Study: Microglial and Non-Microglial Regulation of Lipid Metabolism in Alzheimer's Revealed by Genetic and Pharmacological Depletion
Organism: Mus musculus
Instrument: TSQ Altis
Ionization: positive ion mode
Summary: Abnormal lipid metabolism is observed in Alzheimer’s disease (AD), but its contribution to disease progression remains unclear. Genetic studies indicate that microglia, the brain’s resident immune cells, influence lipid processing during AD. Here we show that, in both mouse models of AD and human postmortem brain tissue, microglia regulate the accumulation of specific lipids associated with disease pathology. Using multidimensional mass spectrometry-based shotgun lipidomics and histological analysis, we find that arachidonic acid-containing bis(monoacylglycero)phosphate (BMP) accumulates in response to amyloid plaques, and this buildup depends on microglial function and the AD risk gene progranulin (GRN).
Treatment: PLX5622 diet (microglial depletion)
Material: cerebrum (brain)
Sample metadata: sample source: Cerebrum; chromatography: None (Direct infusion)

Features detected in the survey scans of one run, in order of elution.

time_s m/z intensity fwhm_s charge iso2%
337 870.6 5.2e5 27 - -
337 896.1 3.4e5 22 - -
337 629.8 3.0e5 7 - -
338 906.5 3.3e5 41 - -
338 998.1 2.9e5 32 - -
339 749.8 5.7e5 10 - -
339 707.2 4.1e5 11 - -
339 866.6 4.0e5 34 - -
339 930.9 3.5e5 35 - -
339 912.1 3.5e5 8 - -
339 829.0 3.3e5 6 - -
339 934.0 2.8e5 7 - -
340 747.0 9.9e5 4 - -
340 888.7 3.9e5 18 - -
340 897.1 3.5e5 6 - -
340 902.5 3.4e5 25 - -
340 615.2 2.9e5 34 - -
341 887.6 3.7e5 312 - -
341 879.6 3.3e5 75 - -
341 944.2 3.3e5 18 - -
341 985.8 2.9e5 46 - -
341 952.4 3.2e5 47 - -
341 720.5 2.9e5 26 - -
341 605.4 2.9e5 18 - -
341 990.6 2.8e5 20 1 -
342 748.8 7.9e5 10 - -
342 895.0 3.1e5 32 - -
343 732.5 7.3e5 26 - -
343 631.3 3.3e5 7 - -
343 604.5 3.1e5 26 - -
344 869.6 4.1e5 26 - -
344 874.4 3.4e5 8 1 -
345 954.5 2.8e5 5 - -
345 946.8 4.3e5 311 - -
346 941.6 3.7e5 35 - -
346 687.2 3.4e5 18 - -
346 890.1 3.3e5 10 - -
346 618.4 3.3e5 38 - -
346 663.4 2.9e5 18 - -
347 730.6 6.4e5 34 - -
347 899.5 6.2e5 19 - -
347 913.7 6.1e5 46 - -
347 744.9 3.4e5 6 - -
347 670.5 3.0e5 37 - -
347 935.6 3.0e5 87 - -
348 751.5 6.3e5 68 - -
348 689.3 3.2e5 17 - -
349 896.2 4.0e5 6 - -
349 730.2 4.5e5 8 - -
349 667.4 3.1e5 26 - -
349 688.2 3.0e5 33 - -
349 874.3 2.8e5 30 - -
350 925.4 3.7e5 5 1 -
350 910.6 3.3e5 75 - -
350 972.1 3.0e5 27 - -
350 624.7 2.9e5 8 - -
350 936.4 2.9e5 24 - -
350 950.1 2.8e5 39 1 -
351 716.6 3.2e5 6 - -
351 943.0 3.1e5 19 - -
352 601.6 4.2e5 10 - -
352 945.0 3.2e5 18 - -
352 677.2 3.1e5 19 - -
352 690.3 2.8e5 38 - -
353 953.5 2.8e5 35 - -
354 746.6 1.4e6 24 - -
354 825.7 4.1e5 5 - -
354 822.5 7.0e5 5 - -
354 631.9 3.6e5 9 - -
355 877.6 3.2e5 15 - -
355 649.5 3.0e5 20 - -
356 862.6 4.6e5 40 - -
356 911.6 4.0e5 26 - -
356 689.2 3.6e5 22 - -
356 955.7 3.1e5 36 1 -
357 892.3 3.3e5 10 - -
357 853.8 3.2e5 23 - -
357 938.8 3.0e5 22 - -
358 828.2 4.0e5 7 - -
358 896.8 3.8e5 13 - -
358 891.5 2.9e5 21 - -
358 719.0 3.9e5 21 - -
358 882.1 3.2e5 36 - -
358 881.6 2.9e5 58 - -
358 894.4 2.9e5 29 - -
359 721.5 3.5e5 50 - -
359 971.5 3.0e5 47 - -
360 824.2 5.2e5 7 - -
360 716.2 4.0e5 8 - -
360 962.8 3.3e5 23 - -
360 621.1 3.1e5 6 - -
360 865.1 3.1e5 8 - -
360 966.5 3.0e5 50 - -
360 962.4 2.9e5 38 1 -
361 872.8 3.4e5 11 - -
361 989.4 3.0e5 26 - -
361 714.2 2.9e5 10 - -
362 898.8 3.7e5 7 - -
362 912.4 3.2e5 10 - -
362 917.5 2.8e5 23 - -
362 958.8 2.8e5 49 - -
362 884.6 4.0e5 32 - -
362 905.6 3.2e5 25 - -
363 985.8 2.8e5 47 - -
363 959.7 2.8e5 26 - -
364 920.9 2.9e5 8 - -
364 972.0 2.8e5 8 - -
365 645.5 4.6e5 55 - -
365 878.7 4.0e5 14 - -
365 962.0 2.9e5 7 - -
365 987.5 2.8e5 32 1 -
366 727.5 3.9e5 56 - -
366 930.6 3.1e5 29 - -
366 748.9 6.6e5 9 - -
366 687.5 3.8e5 55 - -
366 909.6 3.1e5 18 - -
367 860.2 3.7e5 8 - -
367 873.6 3.1e5 32 - -
368 710.5 1.0e6 205 - -
368 981.7 3.8e5 18 - -
368 728.2 3.1e5 14 - -
368 945.1 3.0e5 17 - -
368 651.8 2.8e5 6 - -
368 940.6 2.8e5 79 - -
369 654.5 4.0e5 26 - -
369 932.4 3.8e5 18 1 -
369 937.6 3.1e5 13 - -
369 625.6 2.9e5 18 - -
370 645.7 4.8e5 7 - -
370 898.0 3.6e5 22 - -
370 914.5 3.5e5 13 - -
370 895.9 3.3e5 19 - -
370 688.4 3.1e5 10 - -
370 972.1 3.0e5 30 - -
370 919.6 3.8e5 16 - -
370 900.4 3.8e5 15 - -
370 707.2 3.3e5 13 - -
370 950.4 2.9e5 10 - -
371 852.4 4.3e5 14 - -
371 904.6 3.7e5 32 - -
371 865.9 3.2e5 18 - -
371 965.6 2.8e5 72 - -
373 902.7 3.9e5 26 - -
373 647.5 3.5e5 44 - -
373 968.4 3.4e5 38 - -
374 778.8 9.2e5 5 - -
374 826.6 5.7e5 370 - -
374 728.7 3.7e5 5 - -
374 974.6 2.9e5 67 - -
374 749.4 1.0e6 47 - -
374 946.8 4.4e5 416 - -
374 969.5 3.7e5 52 - -
374 906.4 3.2e5 26 - -
374 634.9 3.0e5 14 - -
375 900.6 4.0e5 178 - -
375 863.6 3.8e5 350 - -
375 877.6 3.5e5 10 - -
375 957.6 3.0e5 204 - -
375 887.8 2.9e5 20 - -
375 871.2 2.9e5 17 - -
376 730.3 5.9e5 10 - -
376 624.4 5.2e5 6 - -
376 716.5 3.4e5 45 - -
376 931.5 2.9e5 12 - -
376 690.7 2.9e5 33 - -
376 654.2 2.8e5 10 - -
377 651.5 6.4e5 24 - -
378 866.7 4.2e5 15 - -
378 997.6 2.9e5 26 - -
378 980.0 2.8e5 11 - -
378 878.3 2.8e5 11 - -
379 691.3 5.6e5 17 - -
379 934.5 3.3e5 17 1 -
379 615.2 3.1e5 38 - -
379 941.7 3.0e5 56 - -
380 824.6 6.2e5 30 - -
380 888.4 3.5e5 22 1 -
380 901.6 3.2e5 49 - -
380 874.7 3.2e5 47 - -
381 946.3 4.1e5 6 - -
381 912.5 3.1e5 6 - -
381 943.4 2.9e5 65 - -
382 829.5 4.6e5 9 - -
382 898.8 3.7e5 18 - -
382 897.3 3.3e5 12 - -
382 604.5 2.8e5 25 - -
382 707.7 4.3e5 7 - -
383 750.4 8.2e5 82 - -
383 730.6 6.4e5 35 - -
383 913.9 6.0e5 7 - -
383 623.1 4.0e5 6 - -
383 925.6 3.2e5 349 - -
383 888.7 3.2e5 30 - -
383 912.9 3.1e5 7 - -
384 707.5 5.3e5 67 - -
384 924.5 2.9e5 27 - -
384 998.9 2.9e5 42 - -
384 936.6 2.9e5 43 - -
385 856.9 5.1e5 10 - -
385 859.9 3.0e5 7 - -
385 980.3 2.8e5 10 - -
386 749.7 5.9e5 14 - -
386 830.3 5.4e5 5 - -
386 704.5 5.0e5 190 - -
386 885.5 4.7e5 15 - -
386 717.3 3.9e5 17 - -
386 602.1 3.1e5 8 - -
386 888.0 3.0e5 11 - -
386 931.8 3.0e5 165 - -
386 688.8 2.9e5 26 - -
386 972.8 2.8e5 26 - -
386 703.2 2.8e5 13 - -
386 990.0 3.0e5 10 - -
386 989.1 2.9e5 163 - -
387 899.4 4.7e5 8 - -
387 903.6 3.7e5 26 - -
388 930.0 3.2e5 19 - -
388 923.0 3.0e5 29 - -
388 911.8 2.8e5 30 - -
389 844.4 5.1e5 21 - -
389 882.5 3.6e5 47 - -
389 689.8 3.2e5 11 - -
389 880.3 3.1e5 9 - -
390 943.8 3.5e5 18 - -
390 691.6 3.4e5 22 - -
390 947.7 3.1e5 22 - -
390 744.2 3.5e5 6 1 -
390 958.6 3.3e5 18 - -
390 889.9 3.2e5 34 - -
390 624.9 3.1e5 6 - -
390 927.6 3.1e5 51 - -
390 745.8 3.0e5 16 - -
391 868.6 4.0e5 208 - -
391 867.6 3.9e5 23 - -
391 719.4 3.5e5 29 - -
391 930.8 3.4e5 22 - -
391 928.6 3.1e5 45 - -
391 909.5 3.0e5 16 - -
391 940.9 3.0e5 10 - -
391 996.2 2.9e5 12 1 -
391 637.4 2.9e5 23 - -
391 988.4 2.9e5 38 - -
392 687.1 3.3e5 29 - -
393 913.7 6.8e5 22 - -
393 899.3 4.8e5 5 - -
393 875.7 3.4e5 171 - -
393 990.8 3.2e5 11 - -
393 891.6 3.1e5 34 - -
394 731.5 6.3e5 103 - -
394 939.8 3.0e5 10 - -
394 750.6 7.9e5 10 1 -
394 919.2 3.7e5 7 - -
394 651.7 3.2e5 9 - -
394 952.8 2.8e5 18 - -
395 862.2 4.7e5 8 - -
395 962.2 3.7e5 17 - -
395 894.7 3.2e5 187 - -
395 715.6 3.1e5 29 - -
395 906.6 3.1e5 181 - -
395 974.0 3.0e5 17 - -
395 720.5 2.9e5 56 - -
396 824.7 5.7e5 11 - -
396 990.6 3.4e5 11 1 -
396 667.5 3.2e5 16 - -
397 825.6 5.0e5 45 - -
397 823.1 4.8e5 3 - -
397 687.9 3.9e5 17 - -
397 916.2 3.2e5 17 - -
398 870.7 4.0e5 17 - -
398 629.7 3.1e5 18 - -
398 960.6 2.9e5 177 - -
398 869.6 4.1e5 219 - -
398 603.4 3.6e5 261 - -
398 707.1 3.3e5 13 - -
398 874.0 3.1e5 3 - -
398 947.1 2.9e5 7 - -
399 828.7 6.0e5 6 - -
399 721.5 3.9e5 23 - -
399 864.9 3.3e5 9 - -
399 949.7 3.0e5 86 - -
399 903.1 2.9e5 9 - -
399 981.2 2.9e5 43 - -
399 972.6 2.8e5 16 - -
400 874.4 4.1e5 18 - -
400 878.5 4.0e5 26 - -
400 874.9 4.0e5 14 - -
400 898.2 3.5e5 4 - -
401 945.8 5.3e5 57 - -
401 884.6 3.7e5 23 - -
401 690.4 3.2e5 30 - -
401 892.3 3.1e5 14 - -
401 966.2 3.1e5 12 - -
402 750.6 8.4e5 6 - -
402 674.7 6.4e5 9 - -
402 659.5 2.9e5 14 - -
402 721.2 3.5e5 13 - -
402 986.7 3.1e5 63 - -
403 667.2 2.8e5 19 - -
404 826.6 5.6e5 26 - -
404 827.6 5.3e5 98 - -
404 942.5 3.2e5 61 - -
404 976.7 2.9e5 51 - -
404 928.1 2.8e5 22 - -
405 857.8 3.8e5 15 - -
406 860.8 5.6e5 9 - -
406 949.4 3.1e5 163 - -
406 944.2 3.0e5 22 - -
406 625.1 2.9e5 9 - -
406 936.6 3.9e5 144 - -
406 881.1 3.8e5 11 - -
406 946.1 3.2e5 14 - -
406 717.2 3.2e5 14 - -
406 909.0 2.9e5 13 - -
406 958.2 2.8e5 29 - -
407 669.0 3.1e5 6 - -
408 877.6 3.2e5 148 - -
408 719.5 3.2e5 205 - -
408 929.0 2.9e5 22 - -
409 722.3 8.2e5 10 - -
409 927.0 3.0e5 5 - -
409 720.7 2.8e5 146 - -
409 994.4 2.8e5 170 - -
410 827.8 3.6e5 5 - -
410 954.6 3.2e5 20 - -
410 931.1 2.9e5 6 - -
410 934.9 2.9e5 147 - -
410 942.6 2.8e5 6 - -
411 882.7 3.3e5 137 - -
411 631.3 3.3e5 8 - -
411 912.9 3.1e5 151 - -
412 884.2 3.9e5 4 - -
412 869.4 3.6e5 15 - -
412 968.8 3.2e5 20 1 -
412 980.5 2.9e5 161 1 -
413 718.1 3.1e5 132 - -
414 677.4 3.0e5 45 - -
414 711.2 6.5e5 7 - -
414 923.5 3.1e5 162 1 -
414 714.2 2.8e5 8 - -
415 631.8 4.6e5 15 - -
415 745.6 4.2e5 211 - -
415 715.8 4.1e5 155 - -
415 629.7 3.0e5 142 - -
415 968.1 2.9e5 144 - -
416 826.2 3.9e5 12 - -
416 941.4 3.1e5 158 - -
416 687.8 3.0e5 8 - -
416 907.6 2.9e5 164 - -
416 986.6 2.8e5 316 - -
417 725.9 3.8e5 128 - -
417 715.4 3.2e5 173 - -
417 895.9 3.0e5 14 - -
417 953.3 3.0e5 152 1 -
418 852.3 4.0e5 3 - -
418 929.5 3.0e5 132 - -
418 971.9 2.8e5 132 1 -
418 670.5 4.4e5 199 1 -
418 897.6 4.4e5 183 - -
418 896.4 4.1e5 204 - -
418 917.8 3.1e5 136 - -
419 914.9 6.0e5 175 - -
419 928.5 2.9e5 147 - -
419 920.5 2.8e5 189 - -
419 925.0 2.8e5 162 - -
420 890.4 3.5e5 128 - -
541 687.4 4.1e5 161 - -
541 873.5 2.9e5 137 - -
543 491.3 3.8e5 60 - -
543 892.8 3.6e5 153 - -
543 992.6 2.9e5 141 - -
543 967.1 2.9e5 137 - -
544 868.2 3.3e5 143 - -
544 545.4 3.0e5 8 - -
544 901.4 2.9e5 146 - -
545 748.9 6.3e5 5 - -
545 669.7 3.9e5 5 - -
545 860.1 3.4e5 131 - -
545 986.0 2.8e5 150 - -
547 517.2 3.6e5 13 - -
547 667.5 3.4e5 178 - -
547 887.6 3.0e5 171 - -
547 970.4 2.9e5 138 - -
548 704.2 4.0e5 10 - -
548 961.4 3.1e5 155 - -
548 716.9 3.1e5 9 - -
548 926.6 3.0e5 165 - -
548 645.8 2.9e5 141 - -
550 369.2 5.2e5 60 - -
550 728.9 3.6e5 42 - -
550 940.8 2.9e5 157 - -
552 421.2 8.7e5 60 - -
552 914.2 5.0e5 16 - -
552 623.1 3.7e5 143 - -
552 688.3 3.3e5 343 - -
552 930.6 3.2e5 34 - -
552 893.5 3.0e5 166 - -
552 593.0 2.9e5 23 - -
553 710.6 1.0e6 146 - -
553 732.2 4.7e5 9 - -
553 895.2 3.7e5 25 - -
